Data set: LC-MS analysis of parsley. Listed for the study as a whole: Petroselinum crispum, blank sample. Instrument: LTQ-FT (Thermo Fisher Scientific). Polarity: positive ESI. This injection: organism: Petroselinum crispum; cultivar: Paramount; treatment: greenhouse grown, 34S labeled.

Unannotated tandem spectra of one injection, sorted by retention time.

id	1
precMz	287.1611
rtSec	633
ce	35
         m/z    intensità
      99.137           34
     110.982           46
     125.002           84
     151.122           41
     155.083           43
     157.073           52
     171.873           36
     172.935           60
     174.791           78
     184.896           48
     187.133           80
     188.947           52
     201.115          214
     202.934         1000
     205.130           45
     209.844           32
     211.117           80
     214.987           86
     215.895           77
     221.243           32
     222.945          114
     224.992          332
     227.015          182
     228.114           36
     229.068           60
     231.137           34
     240.920          459
     242.069           39
     243.075          434
     245.022           65
     246.030          292
     260.021           39
     264.121           32
     269.024          600
     270.248          161
     284.830           90
END

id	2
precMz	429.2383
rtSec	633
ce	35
         m/z    intensità
     236.846          121
     269.914           69
     274.013           66
     277.237           47
     279.043           40
     281.057           64
     283.146          204
     299.128          506
     308.959           44
     315.070         1000
     315.788          130
     316.922          119
     317.701           72
     319.027           92
     332.844          100
     340.153           40
     341.164           76
     344.248           31
     344.972           92
     370.723           47
     382.859          572
     386.674          112
     387.815           90
     397.126          130
     399.165           40
     399.909          156
     400.949          286
     402.336           77
     410.401           64
     411.400          167
     413.179           87
END

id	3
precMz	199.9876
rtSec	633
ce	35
         m/z    intensità
      82.995           37
      83.959           38
     158.925         1000
     182.170           73
END

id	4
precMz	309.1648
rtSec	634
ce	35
         m/z    intensità
     126.915           56
     147.014           53
     225.192          264
     263.091           49
     267.840           55
     273.202          295
     291.237         1000
END

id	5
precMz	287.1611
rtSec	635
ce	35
         m/z    intensità
     110.873           46
     124.940          310
     149.034          127
     156.876           67
     158.946          113
     160.965           66
     163.010          101
     175.062          314
     186.874           63
     189.044          141
     199.114           51
     200.954          172
     203.023         1000
     213.255          275
     215.223           81
     217.221           82
     223.139           83
     224.993          319
     227.153          291
     228.008          153
     229.134           46
     239.128           90
     241.086          253
     243.037          713
     246.126          115
     251.232           41
     259.212           96
     267.000          128
     269.176          527
     270.289          140
     272.725           66
     278.199           99
END

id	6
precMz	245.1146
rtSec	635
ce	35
         m/z    intensità
     109.004           46
     129.021           56
     147.008           75
     151.155           41
     157.056           43
     159.144           37
     159.948           47
     162.989           38
     169.144           45
     171.090           39
     173.844           47
     176.798           36
     189.092          138
     196.852           52
     199.130          362
     203.856         1000
     217.166          167
     221.785          221
     223.894          219
     226.999          722
     236.244           93
END

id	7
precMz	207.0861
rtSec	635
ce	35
         m/z    intensità
      89.049          198
     110.926           49
     129.007          111
     131.058          287
     133.087          482
     145.057          302
     146.862          111
     148.859           40
     151.072         1000
     160.947           72
     166.004           34
     176.097           36
     177.179           41
     188.977          791
     198.159           58
END

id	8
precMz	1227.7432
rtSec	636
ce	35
         m/z    intensità
    1184.943         1000
END

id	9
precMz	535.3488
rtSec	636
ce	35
         m/z    intensità
     267.214           72
     281.113          212
     320.860          131
     336.906         1000
     450.844          585
     452.028           52
     466.769          254
     488.934          102
     490.169           77
     490.920           47
     519.361          446
END

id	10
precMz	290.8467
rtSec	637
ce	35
         m/z    intensità
     206.772         1000
END

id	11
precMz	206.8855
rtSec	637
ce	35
         m/z    intensità
     122.849         1000
END

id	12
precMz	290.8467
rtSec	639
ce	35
         m/z    intensità
     206.758         1000
END

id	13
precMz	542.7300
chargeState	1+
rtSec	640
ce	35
         m/z    intensità
     290.752          114
     374.713           51
     458.462         1000
END

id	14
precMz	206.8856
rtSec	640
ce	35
         m/z    intensità
     112.853          159
     128.857           43
     131.087          678
     135.123          225
     144.887          187
     146.993           64
     151.079          191
     158.932           51
     160.968          303
     164.139           43
     165.059          121
     177.145          244
     177.904          162
     178.950           52
     184.047           68
     188.180          146
     189.126         1000
END

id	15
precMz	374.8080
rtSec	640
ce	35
         m/z    intensità
     223.060           96
     290.711         1000
END

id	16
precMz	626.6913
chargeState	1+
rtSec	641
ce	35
         m/z    intensità
     458.527          145
     542.426         1000
END

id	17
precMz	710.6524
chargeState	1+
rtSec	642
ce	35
         m/z    intensità
     290.722           54
     457.947           30
     542.409         1000
     625.499           52
     626.508          202
END

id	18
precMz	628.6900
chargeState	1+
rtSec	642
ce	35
         m/z    intensità
     458.500           40
     542.438          150
     543.820          134
     544.481         1000
END

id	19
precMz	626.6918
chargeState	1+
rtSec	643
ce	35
         m/z    intensità
     458.578          175
     542.469         1000
END

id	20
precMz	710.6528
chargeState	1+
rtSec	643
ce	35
         m/z    intensità
     290.882           49
     458.565          233
     542.442         1000
     626.231          199
END

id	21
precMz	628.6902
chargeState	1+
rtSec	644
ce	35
         m/z    intensità
     458.667           45
     460.557          163
     542.447          143
     544.432         1000
END

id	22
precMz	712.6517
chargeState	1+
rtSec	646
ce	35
         m/z    intensità
     290.849           39
     292.723           42
     459.859           48
     460.657          258
     542.478          374
     543.770          211
     544.521         1000
     626.252           47
     627.466           73
     628.244          246
END

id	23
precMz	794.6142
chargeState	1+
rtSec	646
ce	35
         m/z    intensità
     290.815           47
     458.056           35
     458.716          154
     542.461         1000
     625.719           61
     626.354          347
     709.634          113
     710.335          470
END

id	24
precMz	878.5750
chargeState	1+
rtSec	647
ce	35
         m/z    intensità
     458.534          204
     542.465         1000
     626.358          324
     710.079          745
     710.811           50
     793.783          294
     794.430          935
END

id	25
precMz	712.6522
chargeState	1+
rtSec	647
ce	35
         m/z    intensità
     290.831           30
     458.548           96
     542.403          262
     544.397         1000
     626.498           35
     627.913          116
     628.521          144
END

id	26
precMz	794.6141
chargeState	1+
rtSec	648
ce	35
         m/z    intensità
     290.912           42
     458.670          194
     542.468         1000
     625.612           37
     626.339          357
     709.534           68
     710.252          522
END

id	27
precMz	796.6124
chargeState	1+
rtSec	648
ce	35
         m/z    intensità
     290.831           61
     458.531          156
     542.448          520
     543.805          159
     544.499         1000
     625.789           41
     626.408          100
     627.541           66
     628.342          463
     710.278          123
     711.282           94
     712.168          798
END

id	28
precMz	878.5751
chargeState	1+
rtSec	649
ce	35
         m/z    intensità
     290.854           63
     542.446         1000
     626.117          204
     626.753          106
     709.620          141
     710.361          534
     793.324           79
     794.082          900
END

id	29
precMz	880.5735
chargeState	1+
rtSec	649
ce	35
         m/z    intensità
     292.789           51
     458.422          197
     460.547          207
     542.498          506
     544.545          816
     626.267          135
     628.375          417
     709.765          101
     710.519          109
     712.332         1000
     794.266          107
     795.725          355
     796.334          677
END

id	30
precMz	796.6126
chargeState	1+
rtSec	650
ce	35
         m/z    intensità
     290.705           47
     542.457          452
     544.479         1000
     626.403          129
     628.400          421
     710.279           78
     711.664          196
     712.273          550
END
